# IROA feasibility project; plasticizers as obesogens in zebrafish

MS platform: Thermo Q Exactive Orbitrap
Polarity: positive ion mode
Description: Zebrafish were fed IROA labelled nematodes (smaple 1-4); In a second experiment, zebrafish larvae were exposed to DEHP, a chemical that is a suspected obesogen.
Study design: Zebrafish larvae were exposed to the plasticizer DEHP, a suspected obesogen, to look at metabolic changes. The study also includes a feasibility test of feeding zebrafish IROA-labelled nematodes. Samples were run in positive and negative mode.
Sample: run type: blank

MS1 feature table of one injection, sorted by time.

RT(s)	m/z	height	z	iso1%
590	295.150	2.0e4	-	-
590	105.021	1.7e4	-	-
590	90.505	6.5e4	-	-
590	173.117	7.0e4	1	8
590	169.045	1.7e4	-	-
591	168.016	1.0e5	-	-
591	151.005	2.1e4	-	-
591	127.075	1.7e4	-	-
591	83.517	6.5e4	-	-
591	99.558	1.8e4	-	-
591	288.921	1.8e4	-	-
592	162.067	7.4e4	2	21
592	203.127	9.6e4	-	-
592	139.111	3.7e4	-	-
592	150.559	2.0e4	-	-
593	216.195	1.6e4	-	-
593	82.019	3.6e4	-	-
593	83.037	5.6e4	-	-
593	153.127	4.8e4	-	-
593	155.078	1.6e4	-	-
594	327.216	6.4e4	1	19
594	171.138	5.9e4	-	-
594	73.532	6.4e4	-	-
594	83.536	6.3e4	-	-
594	139.075	2.1e4	-	-
594	115.050	1.7e4	-	-
594	153.054	1.6e4	-	-
595	124.544	4.3e4	-	-
595	111.518	3.3e4	-	-
596	447.293	4.2e4	1	30
596	251.162	3.4e4	-	-
596	93.024	3.0e4	-	-
596	442.337	1.0e5	-	-
596	90.506	5.5e4	-	-
596	425.310	4.2e4	-	-
596	89.008	2.0e4	-	-
596	211.169	1.8e4	-	-
596	151.005	1.6e4	-	-
596	73.531	6.1e4	-	-
597	327.217	6.2e4	1	20
597	255.121	3.8e4	-	-
597	443.340	3.0e4	-	-
597	145.064	2.2e4	-	-
597	73.532	6.4e4	-	-
597	77.998	3.4e4	-	-
597	187.147	3.1e4	-	-
597	192.090	1.9e4	-	-
597	152.115	1.7e4	-	-
597	112.037	1.6e4	-	-
597	205.158	6.8e4	-	-
597	81.539	1.9e4	-	-
598	286.237	1.6e4	-	-
598	170.125	1.9e4	-	-
598	181.093	2.3e4	-	-
599	189.113	2.1e4	-	-
599	99.080	1.9e4	-	-
599	118.047	2.1e4	-	-
599	167.069	1.9e4	-	-
599	225.111	1.6e4	-	-
599	152.016	6.4e4	-	-
599	83.517	6.1e4	-	-
599	192.107	2.8e4	-	-
599	90.507	5.7e4	-	-
599	116.015	2.0e4	-	-
599	146.499	1.8e4	-	-
599	113.518	1.7e4	-	-
600	73.532	6.2e4	-	-
600	222.146	4.2e4	-	-
600	239.162	2.8e4	-	-
600	199.169	1.7e4	-	-
601	133.101	5.7e4	-	-
601	99.506	1.8e4	-	-
601	90.505	5.3e4	-	-
601	133.556	2.5e4	-	-
602	151.112	1.3e5	-	-
602	90.550	4.9e4	-	-
602	230.174	3.4e4	-	-
602	200.164	2.7e4	-	-
603	169.122	1.4e5	-	-
603	119.086	5.8e4	-	-
603	212.164	2.7e4	-	-
603	237.146	2.1e4	-	-
603	195.101	2.1e4	-	-
603	83.517	6.7e4	-	-
603	73.532	6.6e4	-	-
603	187.133	4.5e4	-	-
603	186.149	3.9e4	-	-
603	98.008	1.6e4	-	-
603	155.106	1.3e5	1	10
603	209.115	5.4e4	-	-
603	154.070	2.2e4	-	-
603	197.153	2.2e4	-	-
603	100.014	2.1e4	-	-
603	137.096	1.7e4	-	-
603	191.164	2.3e4	-	-
603	123.116	2.1e4	-	-
604	83.517	6.0e4	-	-
604	83.037	5.2e4	-	-
604	213.147	2.3e4	-	-
604	331.248	2.6e4	-	-
